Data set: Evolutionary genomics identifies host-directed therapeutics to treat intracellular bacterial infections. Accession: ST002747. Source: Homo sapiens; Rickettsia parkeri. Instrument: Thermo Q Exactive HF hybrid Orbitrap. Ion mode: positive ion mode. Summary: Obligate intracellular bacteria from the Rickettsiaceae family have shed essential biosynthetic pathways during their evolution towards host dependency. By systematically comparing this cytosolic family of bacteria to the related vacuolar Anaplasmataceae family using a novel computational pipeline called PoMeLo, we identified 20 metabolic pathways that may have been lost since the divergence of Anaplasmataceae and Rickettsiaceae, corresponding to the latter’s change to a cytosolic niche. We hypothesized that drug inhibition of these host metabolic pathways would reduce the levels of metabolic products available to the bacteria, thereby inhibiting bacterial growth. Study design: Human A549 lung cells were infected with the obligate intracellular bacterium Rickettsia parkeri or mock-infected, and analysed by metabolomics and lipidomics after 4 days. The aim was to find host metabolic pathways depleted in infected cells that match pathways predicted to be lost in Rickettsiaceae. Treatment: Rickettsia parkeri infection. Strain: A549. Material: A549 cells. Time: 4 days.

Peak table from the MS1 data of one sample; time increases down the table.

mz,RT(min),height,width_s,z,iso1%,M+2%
889.652,6.20,1.1e6,7,-,-,-
741.562,6.21,4.3e6,7,-,-,-
1487.170,6.21,1.7e6,5,1,88,-
752.183,6.21,1.3e6,3,-,-,-
568.567,6.21,1.1e6,2,-,-,-
1480.110,6.21,8.9e6,5,1,120,50
684.557,6.21,7.0e6,5,1,42,10
1574.211,6.21,4.0e6,3,-,-,-
1523.123,6.21,3.8e6,5,-,-,-
1534.217,6.22,9.5e6,5,1,101,49
1530.126,6.22,1.6e6,3,1,105,-
849.703,6.22,1.4e6,2,-,-,-
1512.173,6.22,1.1e6,7,-,-,-
746.564,6.23,3.3e6,4,-,-,-
587.541,6.23,1.6e6,7,-,-,-
762.218,6.23,1.6e6,4,1,60,-
1490.152,6.23,1.0e7,6,1,95,-
758.570,6.23,8.4e6,8,1,43,-
782.569,6.23,5.6e6,5,1,57,-
1532.156,6.23,4.0e6,4,1,88,-
1521.198,6.23,2.1e6,2,-,-,-
767.579,6.23,1.6e6,6,-,-,-
834.637,6.23,1.5e6,3,-,-,-
1467.149,6.23,1.5e6,4,-,-,-
798.591,6.23,1.3e6,2,-,-,-
863.720,6.23,1.3e6,4,-,-,-
635.545,6.23,1.2e6,6,-,-,-
890.662,6.24,8.2e6,5,1,63,-
550.628,6.25,4.8e6,5,1,42,-
1573.253,6.25,2.9e6,6,-,-,-
804.590,6.25,2.4e6,4,1,74,-
1522.214,6.25,2.4e6,7,-,-,-
1585.230,6.26,6.0e6,5,-,-,-
827.667,6.26,2.2e6,3,-,-,-
794.840,6.26,2.1e6,8,-,-,-
782.468,6.26,1.9e6,7,-,-,-
1546.214,6.27,4.8e6,5,1,102,106
788.230,6.27,6.0e6,2,-,-,-
788.954,6.27,2.4e6,5,-,-,-
801.649,6.27,2.3e6,10,-,-,-
